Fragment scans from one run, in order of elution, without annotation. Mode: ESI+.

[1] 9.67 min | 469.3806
Vs (50-100%):
469.3793
S (20-50%):
116.0538,172.1178,423.2643,467.2966
M (5-20%):
96.9257,125.0700,154.1251,176.1024,201.0547,203.1317,218.9212,239.1410,269.8747,286.0390,287.1783,300.0197,311.2264,335.1834,337.1150,387.9438,467.3717

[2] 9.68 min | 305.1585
Vs (50-100%):
305.1577
M (5-20%):
90.9785,91.0563,113.0617,121.0808,171.1859,181.0911,182.1258,190.0316,191.8802,195.8853,209.0816,244.1001,248.0947,262.8995,263.1542,268.1598,285.2092,303.1023
W (0-5%):
106.9680,200.0441,302.8047

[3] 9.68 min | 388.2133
Vs (50-100%):
105.0380,149.0639,151.1046,220.9672,372.2339
S (20-50%):
80.9493,129.0538,149.0251,166.1340,176.0496,177.1115,181.0938,188.0256,221.1386,250.0554,322.1424,333.1123,341.1894,347.1339,371.2221,386.2922,386.3754

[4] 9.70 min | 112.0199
Vs (50-100%):
100.0165
S (20-50%):
110.0134
M (5-20%):
80.9135

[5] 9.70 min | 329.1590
Vs (50-100%):
149.0618
S (20-50%):
105.0377,329.1627
M (5-20%):
109.0668,111.1212,125.0632,139.9934,162.1179,162.9110,181.1203,217.1159,233.1173,233.1537,243.1473,263.8920,264.9854,275.2267,283.1480,284.1557,286.9100,293.2170,311.1559

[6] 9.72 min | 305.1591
Vs (50-100%):
305.1595
S (20-50%):
113.0595
M (5-20%):
80.9475,82.9267,111.1171,215.1376,220.1315,221.2005,280.9081,289.1366,289.1603,303.2301
W (0-5%):
152.9771,205.7577

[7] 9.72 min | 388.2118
Vs (50-100%):
82.9485,121.1004,143.0653,149.0638,163.0786,180.8744,203.1428,205.1289,251.1313,265.1214,283.1548,341.1912,341.3507,342.2106,343.1600,349.2069,352.2819,369.2596,370.3414,371.2248,386.2486,386.3391

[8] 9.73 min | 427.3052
Vs (50-100%):
425.2908,427.3073
S (20-50%):
86.1027,180.8851,199.0667,226.9521,355.2692
M (5-20%):
199.1368,204.0305,204.0930,211.1733,273.1597,275.1840,277.1428,282.2824,292.9619,353.2451,380.3076,385.1959,393.2627,394.9636,425.4634

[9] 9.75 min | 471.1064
Vs (50-100%):
469.3774,471.1049
S (20-50%):
104.9788,125.8290,157.0008,172.1201,337.1097,353.6747,372.1720
M (5-20%):
86.1063,128.1429,131.1691,161.0162,174.0742,185.1229,205.0823,286.0385,287.1768,293.1158,393.2664,429.1366,451.3665

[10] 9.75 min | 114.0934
Vs (50-100%):
114.0938
M (5-20%):
90.0046,96.0820
W (0-5%):
91.9994

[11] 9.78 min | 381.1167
Vs (50-100%):
98.9239,131.1575,155.0316,175.0246,176.0412,205.1105,208.9200,220.0278,226.9546,265.1532,279.0184,281.2475,297.1473,321.1788,333.2092,343.7855,363.3048,379.1408,379.2155,379.3266
S (20-50%):
307.1778,364.3060

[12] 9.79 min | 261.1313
Vs (50-100%):
261.1300
S (20-50%):
96.9274,129.8473,165.0617,190.8952,203.1594
M (5-20%):
183.0890,189.0951,216.8404,227.1314,243.1222,256.8521
W (0-5%):
120.0939,244.0995

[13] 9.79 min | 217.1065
Vs (50-100%):
217.1073
S (20-50%):
133.9295,151.1482,176.9629
M (5-20%):
135.0631,174.1081,188.9749

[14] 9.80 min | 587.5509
Vs (50-100%):
242.2901,530.3801,587.5525
S (20-50%):
87.0458,190.9035,256.1422,271.0410,282.2819,293.2132,295.2590,302.2162,318.9101,337.1054,338.1162,339.1120,357.0655,365.1403,474.3213,520.9825,584.4343,584.8848,585.5244

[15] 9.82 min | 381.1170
Vs (50-100%):
101.0608,106.9555,121.0632,134.1085,162.9998,195.1373,209.0841,226.9549,238.1119,295.1534,336.2792,337.2240,338.1075,338.3346,347.1815,363.3132,364.3142,379.1569,379.2167
S (20-50%):
234.2871,338.1737,343.2187

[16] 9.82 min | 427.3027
Vs (50-100%):
427.3058
S (20-50%):
101.0675,258.8986,385.1566,425.2816
M (5-20%):
80.9492,125.1009,140.9192,151.0726,182.9897,209.1531,210.0798,210.1490,214.0571,224.0833,225.8393,307.2201,366.1300,371.1526,372.1719,409.2768,409.3814

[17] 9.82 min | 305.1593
Vs (50-100%):
305.1608
S (20-50%):
95.0908,200.1084,208.0220,211.1039,263.1086,263.8960
M (5-20%):
80.9510,162.0925,199.0582,213.1014,234.9021,249.1662,303.1953

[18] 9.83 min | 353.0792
Vs (50-100%):
118.9769,351.1175,351.2152,353.0790
S (20-50%):
117.0894,148.0098,160.0415,182.0872,193.1265,217.0572,283.1712,293.1828,310.2972,313.1434,314.1925,315.1975,327.1308,329.1653,333.2169,334.3090,338.2138,351.1741

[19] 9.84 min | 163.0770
Vs (50-100%):
105.0375,128.1316,163.0803
S (20-50%):
101.1128,114.9739,116.9690
M (5-20%):
107.0603

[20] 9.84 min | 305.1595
Vs (50-100%):
305.1563
S (20-50%):
80.9617,113.0636,249.1348,264.2609
M (5-20%):
106.0651,111.9230,121.0281,147.8333,155.9663,161.9862,182.1194,212.2346,235.8902,245.1536,249.0815,260.8885,262.9119,263.0441,276.1143,303.1432,303.3509

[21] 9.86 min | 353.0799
Vs (50-100%):
351.1175,351.2168,353.0798
S (20-50%):
135.0077,149.0611,151.0969,160.9631,163.0758,172.1100,176.0676,181.0853,240.0449,271.9614,295.1531,296.2914,309.2194,351.1780
M (5-20%):
172.8514,173.0710,226.9427,311.1309,311.9729

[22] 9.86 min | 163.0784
Vs (50-100%):
105.0370,163.0775
S (20-50%):
128.9632,131.9122,158.9568
M (5-20%):
147.0921

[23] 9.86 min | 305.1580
Vs (50-100%):
305.1584
S (20-50%):
80.9563,149.0975,182.1247,200.1082,222.9804,231.1363,245.8293,264.2445,271.1818,303.1118,303.1914
M (5-20%):
90.9783,113.0614,138.9111,195.0010,212.2402,223.1734,238.9283,258.8823,301.1493,303.2814

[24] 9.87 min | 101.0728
Vs (50-100%):
101.0731
M (5-20%):
100.3764

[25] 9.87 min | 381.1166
Vs (50-100%):
87.0421,96.9254,108.9484,145.0884,160.1218,193.1319,195.1287,199.1701,212.9909,214.9740,233.0805,261.0778,278.0663,294.1090,323.1770,326.1354,335.2845,338.1222,363.3131,379.2138,379.2532
S (20-50%):
163.0783

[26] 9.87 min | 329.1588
Vs (50-100%):
149.0623,329.1589
S (20-50%):
105.0357,144.1084,158.9719,180.1369,188.1178,195.1398,207.1311,209.1241,229.1069,235.8926,269.2083,270.1778,287.1285,290.8218,295.1966,315.1267,327.1341
M (5-20%):
115.0804,269.1300,284.9231

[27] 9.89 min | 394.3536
Vs (50-100%):
337.1084,377.3308
S (20-50%):
98.9239,107.0746,136.9756,151.1045,158.9718,158.9944,167.0468,172.1151,177.1109,186.1870,195.1259,223.8806,226.9545,248.9964,257.0814,324.6794,331.1839,372.2289,392.2494
M (5-20%):
351.2484

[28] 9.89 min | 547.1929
Vs (50-100%):
337.1078
S (20-50%):
338.1105,365.1404,545.3701,545.4946
M (5-20%):
113.1332,119.0917,166.0950,185.8941,190.9034,216.9164,225.1136,235.1272,298.3502,338.1768,372.1790,388.2715,481.2540,487.2549,487.3792,538.3752,545.4197

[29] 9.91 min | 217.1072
Vs (50-100%):
217.1080
S (20-50%):
80.9511,129.0579
M (5-20%):
90.9761,135.9306,150.1039
W (0-5%):
212.2718

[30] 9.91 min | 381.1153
Vs (50-100%):
79.1068,80.9508,115.9092,173.1205,175.0245,177.1108,180.1074,193.1040,194.1607,202.9015,203.1649,207.1023,208.9084,214.9505,252.8883,265.1433,337.1831,341.1918,352.2548,367.2102,379.1600,379.2838

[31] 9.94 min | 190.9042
Vs (50-100%):
122.9206,123.9475,148.0849,153.9621,163.1065

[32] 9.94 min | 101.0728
Vs (50-100%):
101.0731
S (20-50%):
101.0912
M (5-20%):
100.1119,101.5170

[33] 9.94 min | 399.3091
Vs (50-100%):
399.3124
M (5-20%):
85.9883,96.9217,101.0749,157.0382,159.1000,162.0597,190.9038,231.0580,278.1961,284.8129,285.8202,287.9817,312.2965,329.2449,337.1037,343.1341,353.2189,355.3366,356.8933,357.1383,397.2818

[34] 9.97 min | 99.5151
Vs (50-100%):
88.0066,97.0118
S (20-50%):
87.0057,89.0050,98.0097
M (5-20%):
77.9989,79.0014,96.0126
W (0-5%):
74.9384,91.0076,92.9503

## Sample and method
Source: Homo sapiens
Acquired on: maXis
Preparation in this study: Swab samples, reversed-phase C18 column, positive ion mode LC-MS on a maXis qTOF instrument.
Method: C18 column, positive mode, maXis
Material: swab, eye
Project: Surferbiome Morocco
MassIVE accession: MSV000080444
